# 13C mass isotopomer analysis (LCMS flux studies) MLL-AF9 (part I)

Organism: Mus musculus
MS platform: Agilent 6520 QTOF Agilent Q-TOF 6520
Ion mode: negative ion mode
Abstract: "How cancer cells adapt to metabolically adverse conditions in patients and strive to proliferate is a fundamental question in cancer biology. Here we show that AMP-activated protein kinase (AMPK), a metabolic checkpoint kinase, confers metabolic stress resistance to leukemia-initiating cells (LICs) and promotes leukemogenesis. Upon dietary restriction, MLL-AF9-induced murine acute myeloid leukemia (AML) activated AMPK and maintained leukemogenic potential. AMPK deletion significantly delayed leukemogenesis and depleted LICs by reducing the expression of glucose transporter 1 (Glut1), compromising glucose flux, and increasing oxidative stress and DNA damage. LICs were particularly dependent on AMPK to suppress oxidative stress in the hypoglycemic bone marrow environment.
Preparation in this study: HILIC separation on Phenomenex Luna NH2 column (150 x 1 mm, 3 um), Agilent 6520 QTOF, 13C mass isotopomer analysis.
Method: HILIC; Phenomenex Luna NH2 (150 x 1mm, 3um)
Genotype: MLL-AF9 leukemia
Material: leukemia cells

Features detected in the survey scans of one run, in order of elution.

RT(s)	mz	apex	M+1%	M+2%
708	551.156	1.5e3	-	-
709	234.922	3.0e3	16	-
709	214.913	2.5e3	-	-
709	259.104	1.8e3	-	-
710	310.901	2.0e3	-	-
710	298.031	1.3e3	-	-
710	697.487	1.2e3	-	-
711	299.023	4.2e3	-	-
711	233.924	3.6e3	-	-
711	1066.324	3.3e3	48	-
711	198.953	2.0e3	-	-
711	313.907	1.9e3	-	-
711	209.933	1.8e3	-	-
712	364.888	1.7e3	-	-
713	550.645	2.7e3	57	-
713	551.645	2.4e3	41	-
713	288.066	1.3e3	-	-
714	143.108	1.6e3	-	-
715	669.457	4.2e3	46	22
716	335.899	1.3e3	-	-
717	781.544	1.3e3	-	-
718	378.240	2.4e3	25	-
719	772.521	1.4e3	-	-
720	655.440	1.9e3	49	-
721	688.491	1.4e3	-	-
721	312.111	1.3e3	-	-
722	848.641	1.5e3	-	-
723	411.129	1.6e3	-	-
723	299.022	1.2e3	-	-
724	515.151	1.4e3	-	-
725	888.577	1.6e3	-	-
725	849.643	1.4e3	-	-
726	327.042	2.1e3	-	-
726	641.427	1.7e3	44	-
728	328.061	2.7e3	-	-
728	765.541	1.3e3	-	-
729	364.888	1.4e3	-	-
729	445.146	1.4e3	-	-
730	768.533	3.3e3	-	-
730	792.567	1.6e3	-	-
